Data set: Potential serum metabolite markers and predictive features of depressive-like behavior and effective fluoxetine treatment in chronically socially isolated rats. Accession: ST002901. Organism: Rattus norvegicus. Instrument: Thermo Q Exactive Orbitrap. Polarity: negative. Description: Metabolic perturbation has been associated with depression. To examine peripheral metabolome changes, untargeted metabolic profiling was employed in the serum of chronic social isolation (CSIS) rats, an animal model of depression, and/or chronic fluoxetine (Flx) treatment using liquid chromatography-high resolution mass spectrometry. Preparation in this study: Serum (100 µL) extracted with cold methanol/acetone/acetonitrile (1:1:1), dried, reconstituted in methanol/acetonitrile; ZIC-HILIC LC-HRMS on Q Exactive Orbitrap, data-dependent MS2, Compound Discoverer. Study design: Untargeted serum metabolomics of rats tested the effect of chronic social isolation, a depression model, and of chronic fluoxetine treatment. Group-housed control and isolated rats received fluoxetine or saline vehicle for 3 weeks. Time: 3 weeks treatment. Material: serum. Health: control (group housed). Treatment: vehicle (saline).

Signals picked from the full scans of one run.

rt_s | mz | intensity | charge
567 | 539.0429 | 9.2e4 | -
570 | 242.0782 | 4.5e5 | -
570 | 376.0392 | 2.9e5 | -
570 | 535.0484 | 2.4e5 | -
570 | 537.0457 | 2.4e5 | -
570 | 215.0047 | 2.0e5 | -
570 | 609.1052 | 1.9e5 | -
570 | 158.0832 | 1.2e5 | -
573 | 217.0161 | 3.3e5 | -
573 | 246.9914 | 3.0e5 | -
573 | 374.0421 | 2.9e5 | -
573 | 321.0384 | 2.8e5 | -
573 | 323.0364 | 2.6e5 | -
573 | 268.0362 | 1.8e5 | -
573 | 216.9460 | 1.8e5 | -
573 | 217.1166 | 1.8e5 | -
573 | 125.0256 | 1.6e5 | -
573 | 73.0295 | 1.0e5 | -
573 | 89.0024 | 9.5e4 | -
573 | 482.0458 | 9.0e4 | -
577 | 127.8715 | 5.2e5 | -
577 | 231.9323 | 4.9e5 | -
577 | 85.0299 | 4.3e5 | -
577 | 165.0413 | 4.1e5 | -
577 | 291.0663 | 3.3e5 | -
577 | 162.8329 | 2.1e5 | -
577 | 99.0097 | 2.0e5 | -
577 | 159.8462 | 1.9e5 | -
577 | 230.9975 | 1.7e5 | -
577 | 178.0518 | 1.6e5 | -
577 | 115.0050 | 8.2e4 | -
577 | 138.8612 | 7.6e4 | -
580 | 130.0885 | 5.0e5 | -
580 | 133.0154 | 4.4e5 | -
580 | 134.8663 | 4.3e5 | -
580 | 292.1402 | 3.9e5 | -
580 | 328.1169 | 1.6e5 | -
580 | 89.0340 | 8.1e4 | -
583 | 349.0023 | 5.4e5 | -
583 | 247.0401 | 4.7e5 | -
583 | 106.9238 | 2.6e5 | -
583 | 173.9982 | 2.3e5 | -
583 | 280.0017 | 1.8e5 | -
583 | 484.0428 | 7.3e4 | -
586 | 245.1141 | 2.8e5 | -
586 | 411.1232 | 2.2e5 | -
586 | 519.9864 | 1.7e5 | -
586 | 259.8159 | 1.7e5 | -
586 | 302.9810 | 1.5e5 | -
586 | 178.9505 | 8.6e4 | -
586 | 758.5017 | 5.6e4 | -
590 | 219.8459 | 1.1e5 | -
590 | 496.9930 | 8.3e4 | -
590 | 326.4869 | 6.1e4 | -
590 | 838.6726 | 6.0e4 | -
590 | 552.6582 | 5.3e4 | -
593 | 498.9895 | 1.6e5 | -
593 | 110.9182 | 1.6e5 | -
593 | 435.4886 | 1.4e5 | -
593 | 693.3364 | 1.3e5 | -
593 | 392.0145 | 9.8e4 | -
593 | 380.4894 | 8.8e4 | -
593 | 155.0127 | 7.9e4 | -
593 | 176.9535 | 7.1e4 | -
593 | 459.9942 | 5.8e4 | -
593 | 702.5015 | 5.7e4 | -
593 | 642.3274 | 4.7e4 | -
596 | 155.8668 | 5.5e5 | -
596 | 409.9862 | 4.3e5 | -
596 | 460.9921 | 4.3e5 | -
596 | 515.9919 | 4.2e5 | 1
596 | 463.9874 | 3.9e5 | -
596 | 490.4887 | 3.7e5 | -
596 | 197.0228 | 3.6e5 | 1
596 | 597.4941 | 3.0e5 | 1
596 | 419.5144 | 2.8e5 | -
596 | 358.9798 | 2.6e5 | -
596 | 596.4958 | 2.5e5 | -
596 | 461.9902 | 2.5e5 | -
596 | 695.3332 | 2.5e5 | -
596 | 622.0000 | 2.4e5 | -
596 | 513.9950 | 2.3e5 | 1
596 | 383.4845 | 2.2e5 | -
596 | 624.9945 | 2.1e5 | 1
596 | 695.9986 | 2.0e5 | -
596 | 411.9832 | 1.9e5 | -
596 | 836.0096 | 1.9e5 | 1
596 | 488.4920 | 1.8e5 | -
596 | 139.9857 | 1.8e5 | -
596 | 381.4873 | 1.8e5 | -
596 | 498.3250 | 1.7e5 | -
596 | 213.0176 | 1.6e5 | -
596 | 594.4991 | 1.6e5 | -
596 | 492.4859 | 1.6e5 | -
596 | 570.9928 | 1.6e5 | 1
596 | 542.4936 | 1.5e5 | -
596 | 730.0027 | 1.5e5 | -
596 | 693.9993 | 1.5e5 | -
596 | 783.0058 | 1.4e5 | -
596 | 541.4938 | 1.2e5 | -
